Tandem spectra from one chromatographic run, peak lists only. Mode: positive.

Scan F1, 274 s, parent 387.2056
peaks = [(105.0374,2),(107.0532,5),(133.0729,2),(159.0917,2),(175.0495,4),(189.0661,4),(202.0754,3),(203.0831,2),(205.0623,3),(217.0642,3),(219.0797,6),(245.0977,2),(255.1557,3),(275.1107,9),(283.1527,10),(287.1117,2),(311.1855,3),(325.2024,3),(327.1812,32),(328.1845,5),(340.1884,3),(341.1978,100),(342.2014,19),(343.2041,2),(355.1774,6),(369.1932,8),(370.2015,9),(387.2061,7)]

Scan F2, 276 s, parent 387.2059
peaks = [(107.0539,2),(159.0922,2),(175.0502,4),(189.0658,4),(202.0746,3),(203.0833,3),(205.0626,4),(217.0634,4),(217.1005,5),(219.0803,7),(245.0973,2),(275.1111,10),(283.1517,12),(287.1110,3),(287.1480,12),(289.1254,3),(311.1857,5),(325.2028,2),(327.1816,35),(328.1855,6),(340.1884,4),(341.1977,100),(342.2019,19),(343.2039,3),(355.1771,10),(369.1945,8),(370.2002,9),(387.2058,8)]

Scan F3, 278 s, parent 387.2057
peaks = [(107.0538,14),(119.0554,7),(133.0739,9),(145.0733,7),(157.0754,7),(159.0907,9),(175.0493,36),(217.1009,13),(219.0821,6),(261.0938,13),(273.0960,8),(275.1092,13),(283.1516,15),(287.1465,27),(300.1552,7),(313.1646,6),(325.2004,22),(327.1817,32),(328.1841,6),(341.1980,100),(342.2028,15),(355.1770,41),(356.1816,7),(369.1962,12),(370.2011,12),(385.1892,9),(385.2266,16),(387.2050,43)]

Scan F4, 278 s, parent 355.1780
peaks = [(81.0339,5),(91.0204,7),(93.0349,6),(95.0510,7),(105.0374,11),(107.0523,9),(119.0565,4),(121.0704,8),(131.0575,5),(133.0736,5),(135.0892,5),(143.0571,5),(145.0746,9),(147.0920,7),(161.0692,4),(166.0676,9),(171.0939,5),(175.0513,5),(175.0894,5),(201.0672,12),(204.0692,11),(263.1169,4),(313.1725,5),(323.1496,6),(331.1803,10),(339.1890,7),(353.1606,10),(355.1774,100)]

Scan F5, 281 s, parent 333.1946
peaks = [(93.0365,5),(105.0371,7),(107.0539,8),(109.0693,7),(119.0552,8),(121.0702,7),(131.0564,7),(133.0729,8),(135.0522,10),(137.0681,14),(143.0582,6),(145.0743,8),(147.0531,5),(149.0696,18),(157.0758,5),(159.0914,5),(161.0703,9),(165.0664,100),(166.0694,9),(171.0925,6),(175.0883,10),(177.0670,11),(189.0694,12),(191.0843,8),(203.0860,35),(205.1026,7),(283.1549,6),(301.1663,6)]

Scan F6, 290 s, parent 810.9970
peaks = [(135.0891,10),(281.1754,9),(299.1876,19),(317.1989,19),(336.1742,14),(337.1814,20),(337.6826,9),(345.1794,9),(355.1496,13),(373.1602,31),(391.1718,17),(472.2873,9),(473.2952,12),(494.2838,51),(494.7851,31),(495.2891,42),(495.7914,23),(496.2941,11),(503.2884,21),(503.7901,15),(504.2931,10),(652.3896,100),(652.8912,93),(653.3931,48),(653.8943,19),(671.3645,32),(672.3685,13),(673.3794,12)]

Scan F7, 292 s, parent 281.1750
peaks = [(93.0352,32),(105.0378,52),(107.0536,37),(119.0559,47),(131.0562,44),(133.0715,56),(143.0573,39),(145.0737,47),(149.0697,35),(155.0599,46),(157.0751,70),(159.0909,61),(169.0763,57),(171.0931,41),(173.0739,33),(183.0947,41),(197.1106,68),(209.1132,50),(210.0845,32),(211.0917,45),(211.1257,36),(221.1136,39),(223.1272,39),(225.1089,59),(239.1268,54),(253.1768,48),(263.1641,34),(281.1751,100)]

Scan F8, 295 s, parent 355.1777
peaks = [(81.0355,3),(105.0375,4),(109.0709,4),(119.0525,5),(121.0711,4),(131.0556,4),(143.0556,3),(145.0726,3),(146.0805,3),(147.0904,4),(157.0734,6),(159.0910,3),(161.0696,4),(165.0666,3),(169.0745,5),(171.0944,6),(173.0308,4),(173.0715,4),(173.1104,3),(208.1043,3),(299.1853,3),(309.1268,3),(329.1649,3),(337.1643,7),(339.1814,4),(353.1658,4),(353.2006,4),(355.1780,100)]

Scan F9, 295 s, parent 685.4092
peaks = [(339.1817,4),(341.1979,5),(343.2107,1),(355.1768,6),(356.1823,1),(357.1936,1),(357.2299,4),(367.1817,2),(369.1943,100),(370.1978,20),(371.2096,34),(372.2129,7),(373.1892,3),(373.2193,2)]

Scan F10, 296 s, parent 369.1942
peaks = [(91.0192,1),(133.0732,1),(143.0557,1),(157.0745,1),(369.1939,100)]

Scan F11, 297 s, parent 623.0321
peaks = [(289.9292,6),(331.9419,6),(351.9491,7),(393.9627,18),(413.9701,11),(415.9652,10),(455.9826,19),(457.9780,6),(475.9896,17),(477.9840,33),(540.0034,89),(541.0058,9),(558.0158,23),(623.0318,100)]

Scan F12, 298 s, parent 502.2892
peaks = [(79.0173,5),(81.0336,4),(91.0193,10),(93.0360,9),(95.0517,10),(105.0375,11),(107.0536,9),(109.0686,4),(117.0385,4),(119.0554,16),(121.0710,9),(129.0261,15),(131.0573,7),(133.0731,15),(135.0889,5),(145.0742,5),(147.0898,8),(157.0760,5),(161.1071,4),(171.0924,8),(175.1240,5),(185.1106,6),(203.1586,21),(269.2105,8),(330.2683,8),(361.2643,100),(362.2681,25),(363.2697,4)]

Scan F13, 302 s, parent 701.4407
peaks = [(325.2018,5),(339.1822,49),(340.1853,11),(341.1917,2),(357.1940,3),(371.2096,9),(372.2141,1),(383.2108,4),(385.2265,100),(386.2298,25),(387.2093,3),(387.2321,4),(389.2206,1)]

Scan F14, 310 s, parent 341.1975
peaks = [(93.0359,3),(105.0380,8),(107.0550,3),(119.0547,4),(121.0723,3),(123.0857,2),(131.0556,6),(133.0738,3),(143.0574,2),(145.0753,2),(146.0773,2),(147.0906,5),(149.0688,4),(157.0738,5),(159.0542,3),(161.0718,3),(161.1077,3),(169.0769,4),(171.0925,2),(173.1090,3),(175.1230,2),(183.0930,3),(185.1080,2),(265.1776,3),(283.1921,4),(323.1844,3),(339.1818,15),(341.1969,100)]

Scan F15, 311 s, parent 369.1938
peaks = [(95.0524,2),(105.0380,3),(107.0546,3),(117.0392,1),(119.0551,3),(121.0711,1),(131.0561,2),(133.0715,1),(142.0490,2),(143.0586,2),(145.0737,3),(147.0928,1),(151.0836,1),(156.0677,2),(157.0771,1),(159.0935,2),(165.0662,2),(167.0426,1),(171.0873,1),(173.0732,1),(179.0116,1),(183.0924,2),(187.0516,1),(197.1109,2),(339.1834,2),(341.1662,1),(367.1798,2),(369.1938,100)]

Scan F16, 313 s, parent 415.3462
peaks = [(70.0272,19),(97.0420,7),(105.0369,4),(109.0710,5),(111.0846,4),(113.0391,4),(115.0554,100),(116.0395,38),(119.0547,5),(121.0719,4),(133.0693,10),(141.0377,9),(145.0751,5),(147.0896,4),(157.0736,4),(158.0562,8),(159.0516,4),(159.0906,4),(183.0932,4),(353.1962,7),(357.1890,5),(361.3081,4),(379.3248,8),(380.3097,7),(398.3218,10),(399.3220,4),(413.1858,5),(413.2226,11)]

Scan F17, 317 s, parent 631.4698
peaks = [(309.2052,3),(311.1851,16),(312.1886,6),(313.1951,1),(325.2030,3),(327.2182,100),(328.2214,24),(329.2267,3),(341.1967,4),(342.1989,1),(343.1835,1),(343.2128,1),(361.1949,1)]

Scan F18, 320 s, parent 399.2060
peaks = [(105.0378,1),(107.0538,1),(119.0543,1),(131.0583,1),(133.0731,1),(143.0566,1),(145.0745,1),(147.0905,1),(157.0760,1),(159.0920,1),(171.0913,1),(173.1075,1),(183.0927,1),(185.1085,1),(187.0877,1),(197.1107,1),(199.1273,1),(211.1296,1),(225.1440,1),(253.1774,1),(337.1640,1),(339.1816,24),(340.1855,4),(341.1960,1),(353.1962,2),(357.1902,1),(397.1885,3),(399.2057,100)]

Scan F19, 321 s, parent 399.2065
peaks = [(91.0201,1),(105.0363,1),(107.0533,2),(109.0687,1),(119.0538,2),(121.0721,1),(133.0740,2),(135.0883,1),(143.0583,1),(147.0890,1),(157.0751,1),(159.0907,1),(163.0486,1),(169.0765,1),(171.0948,2),(181.0804,1),(209.1107,1),(336.3128,3),(337.1606,1),(339.1828,28),(340.1839,5),(343.1450,1),(353.1985,1),(357.1961,1),(359.2494,1),(397.1869,2),(397.2308,1),(399.2066,100)]

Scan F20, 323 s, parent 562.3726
peaks = [(72.9897,1),(86.0617,1),(104.0745,59),(105.0781,4),(132.0736,18),(133.0756,2),(434.2290,1),(562.3723,100)]

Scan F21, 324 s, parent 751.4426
peaks = [(341.1989,20),(343.1768,55),(353.1660,27),(355.1777,35),(357.1608,22),(359.1729,27),(361.2656,72),(369.1574,30),(369.1945,45),(371.1725,53),(371.2094,39),(373.1888,37),(385.1904,47),(385.2264,38),(387.1692,52),(387.2048,100),(388.2096,23),(389.1841,47),(391.2014,25),(392.2826,22),(401.1840,20),(403.1649,20),(403.1997,30),(419.1985,28),(434.2347,42),(441.2154,25),(748.4171,29),(749.3871,68)]

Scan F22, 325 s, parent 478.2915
peaks = [(121.0703,3),(136.0464,8),(146.9823,6),(147.0909,3),(148.9814,4),(150.0620,6),(216.1172,3),(218.1331,19),(219.1368,7),(276.1422,4),(344.2081,6),(352.2514,51),(353.2549,16),(354.2672,88),(355.2695,22),(356.2798,3),(401.2313,5),(403.2443,21),(404.2480,18),(412.2747,16),(413.2766,5),(414.2891,7),(416.2530,63),(417.2548,14),(418.2656,15),(419.2691,6),(476.2752,41),(478.2898,100)]

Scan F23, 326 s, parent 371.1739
peaks = [(95.0168,3),(105.0392,1),(107.0544,3),(109.0312,2),(119.0559,2),(120.9453,1),(124.9609,1),(133.0732,1),(135.0523,1),(135.0895,1),(143.0619,2),(145.0762,2),(147.0877,2),(149.0705,2),(163.0489,2),(171.0943,1),(183.0969,1),(213.1413,2),(227.1207,1),(299.1478,40),(300.1510,7),(313.1682,2),(314.1729,2),(337.1629,1),(339.1824,1),(343.1743,2),(369.1943,38),(371.1738,100)]

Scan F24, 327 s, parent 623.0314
peaks = [(285.2072,6),(289.9284,5),(325.2019,20),(331.9420,8),(351.9500,5),(373.9554,4),(393.9630,15),(413.9713,12),(415.9658,9),(455.9813,15),(457.9781,5),(475.9904,16),(477.9851,30),(478.9849,4),(540.0040,80),(541.0074,9),(558.0156,26),(623.0322,100)]

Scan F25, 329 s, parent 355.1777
peaks = [(93.0358,15),(95.0149,15),(105.0383,17),(107.0529,24),(121.0348,11),(121.0742,10),(128.0323,9),(131.0601,10),(133.0730,13),(143.0574,11),(145.0747,11),(147.0905,12),(149.0701,11),(159.0917,12),(161.0710,19),(171.0141,9),(173.1076,14),(175.0882,11),(185.0721,13),(185.1110,14),(195.0995,10),(199.1299,14),(281.1790,9),(298.1401,11),(299.1431,9),(341.1691,12),(353.1985,9),(355.1802,100)]

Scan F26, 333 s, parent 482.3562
peaks = [(86.0609,12),(98.9510,1),(104.0745,100),(105.0777,6),(124.9703,23),(133.0727,1),(145.0734,1),(166.0387,4),(171.0696,2),(180.0761,5),(184.0506,86),(185.0542,5),(189.0815,3),(311.1556,1),(322.1932,2),(323.1541,1),(329.1700,1),(341.1677,9),(342.1712,2),(355.1493,1),(359.1803,11),(360.1839,2),(373.1613,1),(377.1906,1),(391.1703,2),(464.3453,1),(482.3563,52)]

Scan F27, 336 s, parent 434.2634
peaks = [(124.0079,1),(125.0143,1),(130.0007,4),(136.0466,1),(149.0549,1),(152.0422,4),(153.0477,1),(161.0685,1),(164.0432,1),(166.0594,16),(167.0627,1),(220.1099,1),(228.1668,1),(234.1284,19),(235.1339,4),(236.1376,1),(248.1459,1),(288.1805,1),(299.2217,1),(302.1963,7),(303.1999,2),(354.2662,2),(370.2625,43),(371.2663,11),(372.2692,1),(419.2387,3),(420.2424,1),(434.2636,100)]

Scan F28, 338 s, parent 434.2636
peaks = [(84.9241,3),(105.0370,2),(123.0873,2),(124.0073,3),(130.0005,7),(131.0559,5),(133.0706,3),(143.0563,4),(145.0735,6),(152.0417,7),(166.0605,22),(225.1441,2),(234.1288,24),(235.1331,3),(300.2758,4),(302.1957,6),(303.2088,3),(330.2295,3),(341.1672,5),(359.1858,5),(370.2630,43),(371.2646,11),(372.2671,2),(401.2232,3),(419.2346,4),(431.2692,9),(432.2227,13),(434.2631,100)]

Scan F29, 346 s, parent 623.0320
peaks = [(154.9837,4),(252.9714,4),(289.9285,5),(331.9414,10),(333.9379,4),(351.9511,6),(393.9630,16),(395.9591,4),(413.9705,11),(415.9658,10),(455.9824,15),(457.9783,5),(475.9892,17),(477.9861,32),(540.0036,82),(541.0060,10),(558.0157,29),(623.0320,100)]

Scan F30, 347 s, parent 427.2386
peaks = [(107.0538,11),(119.0536,9),(121.0701,10),(123.0864,5),(131.0578,11),(135.0908,7),(145.0715,10),(147.0891,9),(154.0393,5),(157.0768,9),(159.0924,9),(171.0934,6),(173.1073,5),(183.0967,7),(185.1087,6),(187.1262,8),(199.1283,7),(201.1417,6),(211.1275,10),(227.1567,6),(237.1500,5),(307.1899,11),(367.2143,100),(368.2175,24),(369.2301,13),(371.1790,5),(425.2764,5),(427.2417,51)]

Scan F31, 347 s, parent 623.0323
peaks = [(289.9294,4),(331.9418,9),(351.9502,6),(353.9462,4),(393.9622,19),(413.9701,11),(415.9641,10),(455.9810,14),(457.9777,5),(475.9890,16),(477.9851,30),(478.9830,4),(540.0039,78),(541.0058,8),(558.0162,23),(623.0321,100)]

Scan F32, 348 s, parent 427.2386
peaks = [(105.0381,8),(119.0567,17),(131.0577,11),(133.0724,9),(145.0741,17),(147.0887,13),(151.0844,7),(157.0745,11),(159.0929,27),(171.0959,14),(173.1117,11),(183.0958,7),(187.1234,7),(195.0963,10),(197.1121,8),(199.1280,8),(201.1457,8),(209.1145,8),(257.1398,7),(307.1909,8),(365.2006,8),(367.2140,52),(368.2206,15),(369.2262,16),(371.1808,19),(389.1843,10),(425.2261,9),(427.2375,100)]

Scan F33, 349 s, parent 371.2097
peaks = [(81.0327,2),(93.0358,3),(95.0504,2),(107.0532,4),(109.0687,3),(119.0563,5),(121.0355,2),(121.0700,2),(123.0516,3),(124.9911,44),(129.0403,2),(133.0715,3),(145.0750,4),(147.0919,3),(159.0923,4),(164.9973,2),(181.0830,2),(183.0910,4),(189.0803,2),(190.0895,3),(213.0252,2),(269.1717,10),(328.2193,3),(329.2316,8),(331.1856,2),(359.1746,2),(369.1939,36),(371.2090,100)]

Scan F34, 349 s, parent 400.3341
peaks = [(81.0336,2),(84.9928,100),(85.0658,2),(85.9973,5),(95.0517,2),(105.0382,1),(107.0527,2),(109.0700,3),(121.0704,2),(133.0733,2),(135.0879,1),(137.1049,1),(144.0746,16),(145.0761,3),(147.0905,2),(151.0850,1),(157.0745,2),(159.0919,3),(211.1253,1),(239.2187,7),(240.2233,2),(257.2307,2),(339.1758,1),(339.2161,2),(341.2582,27),(342.2620,4),(371.1748,1),(400.3346,100)]

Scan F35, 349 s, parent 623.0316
peaks = [(289.9282,4),(331.9442,7),(351.9490,6),(393.9618,16),(413.9699,11),(415.9667,10),(455.9826,15),(457.9785,4),(475.9890,16),(477.9846,29),(540.0045,81),(541.0053,9),(558.0139,28),(559.0179,4),(623.0322,100)]

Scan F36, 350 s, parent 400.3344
peaks = [(81.0336,1),(84.9929,100),(85.0653,1),(85.9961,4),(95.0513,2),(107.0537,3),(109.0692,2),(119.0562,1),(123.0866,1),(129.0480,1),(133.0738,1),(144.0746,13),(145.0764,2),(147.0893,1),(157.0762,1),(159.0916,2),(171.0924,1),(239.2196,6),(257.2327,1),(339.2195,2),(341.2578,16),(342.2608,3),(400.3341,73)]

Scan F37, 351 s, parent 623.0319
peaks = [(289.9288,4),(290.9147,4),(331.9418,10),(351.9483,6),(393.9623,17),(413.9695,12),(415.9661,11),(455.9822,15),(457.9791,4),(475.9882,14),(477.9843,31),(540.0040,84),(541.0068,9),(558.0147,24),(623.0317,100)]

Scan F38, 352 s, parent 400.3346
peaks = [(84.9930,100),(85.0660,2),(85.9963,6),(91.0206,1),(93.0351,1),(95.0514,3),(105.0385,2),(107.0534,2),(109.0322,1),(109.0687,1),(121.0700,1),(129.0481,1),(143.0584,1),(144.0749,12),(145.0766,3),(147.0895,1),(157.0760,2),(159.0925,3),(163.0839,1),(239.2180,5),(339.2204,1),(341.1966,1),(341.2560,14),(342.2614,4),(398.2584,3),(400.3333,70)]

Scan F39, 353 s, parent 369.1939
peaks = [(81.0341,5),(105.0376,5),(107.0530,6),(117.0384,5),(119.0536,7),(121.0711,7),(124.9924,8),(133.0738,9),(137.0294,4),(143.0559,4),(145.0737,7),(147.0891,9),(151.0871,5),(161.0706,4),(161.1065,5),(163.1202,4),(169.0741,5),(181.0807,4),(183.0918,4),(199.1231,6),(203.0881,4),(213.1451,5),(223.1307,4),(283.1306,4),(325.1964,4),(327.2205,4),(339.1815,9),(369.1932,100)]

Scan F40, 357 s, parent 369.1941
peaks = [(93.0368,11),(95.0521,10),(105.0373,16),(107.0539,8),(109.0694,8),(119.0552,17),(121.0707,14),(129.0418,8),(131.0557,15),(133.0715,19),(135.0880,10),(143.0587,8),(145.0746,22),(147.0887,14),(157.0749,23),(159.0907,23),(163.0874,8),(169.0771,11),(171.0932,17),(173.1093,8),(175.0868,9),(183.0939,16),(185.1105,9),(187.1244,7),(197.1107,9),(211.1292,9),(225.1449,23),(369.1938,100)]

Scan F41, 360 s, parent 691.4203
peaks = [(302.1349,14),(315.1459,13),(317.1633,11),(339.1806,14),(340.1870,10),(341.1942,13),(343.1781,21),(355.1796,31),(356.1806,13),(357.1934,38),(358.1971,10),(359.1720,23),(359.2107,11),(369.1904,16),(371.1738,28),(371.2085,18),(373.1886,34),(374.1948,15),(375.1675,12),(375.2034,12),(383.2145,12),(387.1778,18),(389.1880,19),(391.1995,10),(671.4001,11),(688.3915,37),(689.4011,100),(691.4118,67)]

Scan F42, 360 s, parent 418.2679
peaks = [(109.0184,1),(136.0450,2),(150.0630,6),(151.0658,1),(155.9835,1),(171.0083,1),(190.0993,1),(198.0346,1),(204.1170,1),(205.1224,1),(212.0502,1),(218.1322,21),(219.1377,5),(266.1022,1),(272.1790,1),(281.1302,1),(286.1985,3),(287.2071,1),(340.2507,1),(354.2667,44),(355.2699,10),(356.2744,2),(403.2452,4),(404.2453,1),(418.2676,100)]

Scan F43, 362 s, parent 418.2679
peaks = [(109.0184,1),(136.0451,3),(137.0506,1),(150.0626,8),(151.0669,1),(155.9833,2),(171.0081,2),(198.0342,2),(204.1160,1),(205.1237,1),(212.0512,2),(218.1319,24),(219.1379,6),(220.1427,1),(266.1036,1),(272.1840,1),(281.1280,1),(286.1992,3),(287.2064,1),(354.2663,46),(355.2691,10),(356.2730,1),(403.2420,4),(404.2473,1),(418.2675,100)]

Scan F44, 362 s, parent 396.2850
peaks = [(81.0336,9),(93.0365,3),(95.0518,8),(107.0534,5),(108.0157,43),(109.0694,9),(112.0444,3),(121.0707,7),(123.0869,18),(135.0884,4),(137.1045,6),(147.0898,3),(177.1408,3),(182.1308,5),(194.1319,3),(196.1481,17),(208.1488,22),(209.1535,3),(222.1655,4),(236.1839,3),(250.1993,7),(264.2161,17),(265.2193,3),(276.2169,8),(314.2706,3),(332.2834,100),(333.2872,19),(334.2910,4)]

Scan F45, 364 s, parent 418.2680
peaks = [(84.9232,2),(95.0527,2),(107.0546,2),(133.0754,1),(136.0428,2),(150.0627,10),(154.0439,4),(155.9844,2),(156.0396,1),(157.0801,1),(171.0067,2),(198.0352,2),(218.1315,22),(219.1392,7),(286.2005,2),(336.3122,1),(339.1515,3),(354.2673,50),(355.2125,2),(355.2686,10),(356.2765,2),(357.1595,6),(371.1798,3),(375.1807,4),(389.1877,2),(403.2438,4),(404.2438,2),(418.2684,100)]

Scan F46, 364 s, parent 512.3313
peaks = [(71.0473,12),(75.0070,19),(85.0656,18),(88.0042,33),(98.9510,100),(104.0752,6),(106.0174,46),(127.1189,7),(154.0015,10),(154.9847,77),(155.1556,5),(167.9792,5),(172.9962,43),(184.0529,5),(185.9946,23),(210.0318,19),(306.3016,13),(324.3130,17),(325.3177,7),(327.3135,39),(328.3174,9),(338.2943,7),(402.2543,42),(403.2553,8),(407.2857,14),(425.2955,31),(426.2980,8),(478.3246,15)]

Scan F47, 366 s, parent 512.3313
peaks = [(75.0060,16),(88.0039,44),(98.9517,70),(106.0175,34),(114.0597,19),(154.9845,100),(172.9965,41),(185.9944,12),(292.2890,13),(306.3026,56),(324.3138,42),(325.3171,16),(327.2142,12),(327.3108,46),(338.2903,20),(402.2531,26),(404.2831,18),(425.2983,29),(460.3141,17),(461.3407,15),(463.3061,12),(470.8450,15),(473.3582,24),(478.3247,33),(479.3516,46),(479.8535,37),(481.3208,13),(489.3183,16)]

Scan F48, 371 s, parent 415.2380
peaks = [(84.9245,8),(121.0719,8),(133.0732,9),(143.0589,6),(145.0730,10),(157.0755,12),(159.0943,9),(161.1080,9),(171.0923,6),(175.0873,7),(185.1089,13),(195.0847,6),(203.1218,6),(211.1276,9),(239.1602,6),(253.1801,6),(339.1498,16),(355.2140,67),(356.2144,16),(357.1628,27),(359.1810,6),(371.1803,15),(373.1598,8),(375.1731,12),(379.3246,13),(389.1905,11),(397.3386,20),(415.2367,100)]

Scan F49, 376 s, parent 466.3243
peaks = [(84.0450,2),(98.9509,1),(154.9847,6),(294.3020,100),(295.3055,26),(296.3089,2),(312.3136,25),(313.3172,6),(392.2840,6),(393.2877,1),(448.3128,6),(449.3163,2),(466.3239,9)]

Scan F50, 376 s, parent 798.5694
peaks = [(141.9987,2),(154.9854,6),(184.0509,4),(198.0319,2),(294.3020,51),(295.3058,12),(296.3091,2),(312.3139,29),(313.3167,6),(355.2134,4),(392.2841,7),(393.2871,2),(423.2814,2),(425.2954,1),(448.3128,21),(449.3160,6),(450.3216,2),(466.3246,100),(467.3279,30),(468.3320,5)]

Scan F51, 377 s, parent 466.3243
peaks = [(84.0453,1),(98.9504,2),(154.9847,6),(294.3018,100),(295.3053,25),(296.3090,2),(312.3140,23),(313.3163,5),(392.2852,6),(393.2872,2),(448.3129,6),(449.3139,1),(466.3232,9)]

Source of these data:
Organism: Sarcophyton glaucum
MS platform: maXis
Latitude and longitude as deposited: 7.70 N, 134.56 E
Extract: dichloromethane-methanol (1:1)
Strain: S. glaucum clade D
Method: C18 reverse phase, ESI positive, maXis
Material: soft coral crude extract
Project: Sarcophyton coral samples from Palau
Repository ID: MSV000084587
